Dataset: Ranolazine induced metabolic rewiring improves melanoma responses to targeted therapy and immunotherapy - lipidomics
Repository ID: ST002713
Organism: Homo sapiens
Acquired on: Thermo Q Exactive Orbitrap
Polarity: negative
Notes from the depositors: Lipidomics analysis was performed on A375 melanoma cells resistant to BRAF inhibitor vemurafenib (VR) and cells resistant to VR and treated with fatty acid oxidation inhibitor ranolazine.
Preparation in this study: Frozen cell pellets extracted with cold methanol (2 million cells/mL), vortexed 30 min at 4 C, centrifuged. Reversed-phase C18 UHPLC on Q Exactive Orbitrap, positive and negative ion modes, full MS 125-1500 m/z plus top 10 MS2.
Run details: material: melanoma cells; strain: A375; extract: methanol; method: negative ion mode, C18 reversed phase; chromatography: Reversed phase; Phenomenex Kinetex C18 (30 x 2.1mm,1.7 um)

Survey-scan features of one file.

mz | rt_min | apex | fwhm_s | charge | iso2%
477.2344 | 4.63 | 3.4e4 | 32 | - | -
226.1449 | 4.63 | 3.1e4 | 8 | - | -
297.2075 | 4.63 | 3.1e4 | 28 | - | -
228.1242 | 4.63 | 3.1e4 | 7 | - | -
501.3082 | 4.63 | 2.7e4 | 18 | - | -
478.2536 | 4.63 | 2.7e4 | 10 | - | -
377.1828 | 4.63 | 2.6e4 | 10 | - | -
311.1871 | 4.63 | 2.6e4 | 7 | - | -
375.2394 | 4.63 | 2.5e4 | 2 | - | -
483.3702 | 4.63 | 2.5e4 | 2 | - | -
301.1444 | 4.63 | 2.4e4 | 6 | - | -
157.0974 | 4.63 | 2.3e4 | 6 | - | -
367.1771 | 4.63 | 2.3e4 | 2 | - | -
357.1566 | 4.63 | 7.8e4 | 71 | - | -
267.1244 | 4.63 | 4.6e4 | 61 | - | -
215.1652 | 4.63 | 4.2e4 | 64 | - | -
451.4529 | 4.63 | 2.8e4 | 19 | - | -
579.5367 | 4.63 | 2.4e4 | 5 | - | -
501.2717 | 4.64 | 4.7e4 | 61 | - | -
149.0712 | 4.64 | 3.0e4 | 3 | - | -
371.2810 | 4.64 | 2.7e4 | 6 | - | -
473.2033 | 4.64 | 2.7e4 | 22 | - | -
367.2496 | 4.64 | 2.7e4 | 7 | - | -
391.2347 | 4.64 | 2.7e4 | 8 | - | -
425.2915 | 4.64 | 2.6e4 | 4 | - | -
288.9951 | 4.64 | 2.6e4 | 3 | - | -
272.1510 | 4.64 | 2.4e4 | 5 | - | -
524.2358 | 4.64 | 2.3e4 | 6 | - | -
513.3076 | 4.64 | 2.3e4 | 5 | - | -
547.2763 | 4.64 | 3.6e4 | 10 | - | -
427.3073 | 4.64 | 2.7e4 | 12 | - | -
363.1671 | 4.64 | 2.6e4 | 9 | - | -
535.2773 | 4.64 | 2.6e4 | 5 | - | -
427.2703 | 4.64 | 2.3e4 | 5 | - | -
391.3172 | 4.64 | 2.2e4 | 6 | - | -
399.2760 | 4.65 | 3.5e4 | 54 | - | -
329.2341 | 4.65 | 3.2e4 | 30 | - | -
181.0977 | 4.65 | 2.4e4 | 6 | - | -
561.2924 | 4.65 | 2.3e4 | 5 | - | -
457.2453 | 4.66 | 5.1e4 | 62 | - | -
247.1191 | 4.66 | 3.8e4 | 61 | - | -
150.0664 | 4.66 | 3.2e4 | 17 | - | -
487.2923 | 4.66 | 3.1e4 | 17 | - | -
169.0976 | 4.66 | 2.7e4 | 7 | - | -
499.2924 | 4.66 | 2.5e4 | 5 | - | -
421.1872 | 4.66 | 2.5e4 | 2 | - | -
253.1086 | 4.66 | 3.9e4 | 64 | - | -
261.1348 | 4.66 | 3.6e4 | 31 | - | -
269.1511 | 4.66 | 3.2e4 | 9 | - | -
209.1293 | 4.66 | 2.8e4 | 8 | - | -
182.0818 | 4.66 | 2.7e4 | 4 | - | -
195.1387 | 4.66 | 2.5e4 | 5 | - | -
375.1668 | 4.68 | 6.9e4 | 70 | - | -
531.3180 | 4.68 | 3.0e4 | 12 | - | -
411.2394 | 4.68 | 2.5e4 | 2 | - | -
357.1197 | 4.68 | 2.5e4 | 5 | - | -
313.0934 | 4.68 | 2.1e4 | 6 | - | -
289.1298 | 4.68 | 9.6e4 | 103 | - | -
183.0659 | 4.68 | 3.6e4 | 63 | - | -
331.1406 | 4.69 | 1.1e5 | 83 | - | -
303.1455 | 4.69 | 5.8e4 | 61 | - | -
229.0719 | 4.69 | 4.5e4 | 57 | - | -
419.1936 | 4.69 | 3.8e4 | 29 | - | -
301.0934 | 4.69 | 3.6e4 | 33 | - | -
304.0866 | 4.69 | 2.9e4 | 16 | - | -
575.3082 | 4.69 | 2.7e4 | 4 | - | -
387.2395 | 4.69 | 2.5e4 | 3 | - | -
531.2446 | 4.69 | 2.4e4 | 3 | - | -
357.2654 | 4.69 | 2.4e4 | 6 | - | -
408.1520 | 4.69 | 2.2e4 | 4 | - | -
559.3133 | 4.69 | 2.2e4 | 2 | - | -
413.2918 | 4.69 | 2.1e4 | 4 | - | -
559.2765 | 4.69 | 2.0e4 | 2 | - | -
259.0827 | 4.70 | 6.2e4 | 59 | - | -
361.1515 | 4.70 | 4.8e4 | 59 | - | -
315.1095 | 4.70 | 4.7e4 | 61 | - | -
277.0673 | 4.70 | 4.4e4 | 21 | - | -
301.2026 | 4.70 | 4.2e4 | 63 | - | -
271.0831 | 4.70 | 4.1e4 | 58 | - | -
513.2700 | 4.70 | 3.2e4 | 11 | - | -
385.2968 | 4.70 | 3.1e4 | 6 | - | -
315.2181 | 4.70 | 3.0e4 | 8 | - | -
273.1712 | 4.70 | 3.0e4 | 10 | - | -
403.1622 | 4.70 | 2.9e4 | 24 | - | -
343.2495 | 4.70 | 2.9e4 | 18 | - | -
299.0776 | 4.70 | 2.6e4 | 6 | - | -
427.3435 | 4.70 | 2.3e4 | 4 | - | -
287.1142 | 4.70 | 1.2e5 | 99 | - | -
213.0768 | 4.70 | 9.3e4 | 76 | - | -
317.1249 | 4.70 | 7.3e4 | 58 | - | -
303.1092 | 4.70 | 5.5e4 | 34 | - | -
327.1094 | 4.70 | 3.3e4 | 29 | - | -
347.1356 | 4.70 | 3.3e4 | 9 | - | -
189.8610 | 4.70 | 3.0e4 | 23 | - | -
371.1356 | 4.70 | 2.8e4 | 27 | - | -
345.1198 | 4.70 | 2.7e4 | 3 | - | -
281.1250 | 4.70 | 2.2e4 | 4 | - | -
401.1455 | 4.70 | 1.9e4 | 4 | - | -
225.9266 | 4.71 | 1.2e5 | 22 | - | -
201.1129 | 4.71 | 9.0e4 | 103 | - | -
360.2398 | 4.71 | 6.7e4 | 5 | - | -
231.1240 | 4.71 | 4.3e4 | 67 | - | -
189.0400 | 4.71 | 3.9e4 | 31 | - | -
359.1360 | 4.71 | 3.8e4 | 53 | - | -
245.0669 | 4.71 | 3.4e4 | 24 | - | -
234.9477 | 4.71 | 2.3e4 | 3 | - | -
189.0764 | 4.71 | 2.2e4 | 6 | - | -
459.1884 | 4.71 | 1.9e4 | 2 | - | -
245.8950 | 4.72 | 1.5e5 | 4 | - | -
209.9489 | 4.72 | 1.3e5 | 3 | - | -
404.1054 | 4.72 | 6.8e4 | 4 | - | -
377.0864 | 4.72 | 5.6e4 | 4 | - | -
218.8765 | 4.72 | 4.3e4 | 8 | - | -
198.9075 | 4.72 | 3.2e4 | 3 | - | -
190.8589 | 4.72 | 2.9e4 | 2 | - | -
277.1298 | 4.72 | 2.3e4 | 10 | - | -
258.0236 | 4.72 | 2.1e4 | 3 | - | -
221.0669 | 4.72 | 2.1e4 | 6 | - | -
259.1190 | 4.72 | 1.6e5 | 111 | - | -
239.0779 | 4.72 | 1.2e5 | 71 | - | -
275.1143 | 4.72 | 5.0e4 | 37 | - | -
261.0984 | 4.72 | 4.8e4 | 14 | - | -
231.9436 | 4.72 | 4.6e4 | 4 | - | -
247.0826 | 4.72 | 3.8e4 | 12 | - | -
375.2943 | 4.72 | 3.6e4 | 48 | - | -
136.8907 | 4.72 | 3.0e4 | 4 | - | -
289.0937 | 4.72 | 2.9e4 | 5 | - | -
219.9776 | 4.73 | 5.7e4 | 3 | - | -
202.9871 | 4.73 | 5.4e4 | 3 | - | -
192.9582 | 4.73 | 3.8e4 | 3 | - | -
1403.9967 | 4.73 | 2.8e4 | 2 | 1 | -
1430.0141 | 4.73 | 2.3e4 | 2 | - | -
129.0183 | 4.73 | 2.2e4 | 7 | - | -
210.9312 | 4.73 | 2.2e4 | 2 | - | -
201.0252 | 4.74 | 1.7e5 | 3 | - | -
203.0558 | 4.74 | 3.1e4 | 9 | - | -
337.2369 | 4.74 | 2.9e4 | 4 | - | -
203.0922 | 4.74 | 2.7e4 | 12 | - | -
238.9690 | 4.74 | 2.7e4 | 2 | - | -
203.0229 | 4.74 | 2.6e4 | 2 | - | -
131.0339 | 4.74 | 2.5e4 | 12 | - | -
401.1306 | 4.74 | 2.4e4 | 3 | - | -
237.9506 | 4.74 | 2.1e4 | 2 | - | -
243.9532 | 4.74 | 9.2e4 | 9 | - | -
299.0068 | 4.74 | 4.6e4 | 2 | - | -
145.0497 | 4.74 | 4.2e4 | 56 | - | -
185.9107 | 4.74 | 2.6e4 | 8 | - | -
316.9794 | 4.74 | 2.4e4 | 2 | - | -
154.9466 | 4.74 | 1.7e4 | 2 | - | -
144.0269 | 4.74 | 1.6e4 | 3 | - | -
143.9905 | 4.75 | 9.4e4 | 3 | - | -
223.0199 | 4.75 | 8.8e4 | 5 | - | -
305.0236 | 4.75 | 7.9e4 | 5 | - | -
141.0523 | 4.75 | 7.3e4 | 2 | - | -
200.9447 | 4.75 | 5.2e4 | 4 | - | -
387.0268 | 4.75 | 4.7e4 | 6 | - | -
181.9372 | 4.75 | 4.4e4 | 2 | - | -
127.0002 | 4.75 | 3.6e4 | 2 | - | -
288.8978 | 4.75 | 2.6e4 | 3 | - | -
291.0079 | 4.75 | 2.5e4 | 2 | - | -
175.0605 | 4.75 | 2.4e4 | 9 | - | -
165.0273 | 4.75 | 1.6e4 | 4 | - | -
373.0109 | 4.76 | 1.9e4 | 5 | - | -
744.5558 | 4.76 | 1.9e4 | 5 | - | -
469.0298 | 4.76 | 1.5e4 | 6 | - | -
168.0019 | 4.76 | 9.2e4 | 7 | - | -
819.5967 | 4.76 | 2.6e4 | 4 | - | -
285.9232 | 4.76 | 1.7e4 | 5 | - | -
161.0811 | 4.77 | 1.5e4 | 10 | - | -
198.8967 | 4.78 | 2.9e4 | 3 | - | -
276.8748 | 4.78 | 2.3e4 | 4 | - | -
174.0013 | 4.78 | 1.8e4 | 8 | - | -
750.5444 | 4.78 | 1.3e4 | 3 | - | -
282.9486 | 4.78 | 3.0e4 | 5 | - | -
255.2465 | 4.78 | 2.6e4 | 5 | - | -
345.0159 | 4.78 | 1.9e4 | 7 | - | -
196.9010 | 4.78 | 1.6e4 | 4 | - | -
152.0344 | 4.78 | 1.2e4 | 3 | - | -
844.6084 | 4.79 | 3.6e4 | 4 | - | -
790.5564 | 4.79 | 2.8e4 | 6 | - | -
885.5503 | 4.79 | 2.2e4 | 5 | - | -
328.9846 | 4.79 | 1.8e4 | 7 | - | -
410.9877 | 4.79 | 1.7e4 | 4 | - | -
842.5922 | 4.79 | 1.4e4 | 6 | - | -
593.1235 | 4.79 | 1.3e4 | 2 | - | -
331.9592 | 4.79 | 1.0e4 | 7 | - | -
837.5485 | 4.80 | 1.6e4 | 6 | - | -
167.1069 | 4.80 | 1.0e4 | 4 | - | -
267.1605 | 4.80 | 9.6e3 | 3 | - | -
872.6406 | 4.81 | 2.3e4 | 4 | - | -
482.2546 | 4.81 | 2.0e4 | 5 | 2 | -
788.5459 | 4.81 | 1.5e5 | 6 | 1 | -
760.5140 | 4.81 | 2.7e4 | 5 | - | -
786.5301 | 4.81 | 2.3e4 | 5 | - | -
157.0973 | 4.81 | 1.5e4 | 2 | - | -
1279.9999 | 4.81 | 1.3e4 | 5 | - | -
171.0266 | 4.81 | 1.3e4 | 3 | - | -
339.3270 | 4.81 | 1.2e4 | 4 | - | -
212.0926 | 4.81 | 1.1e4 | 4 | - | -
142.0193 | 4.82 | 7.3e4 | 12 | - | -
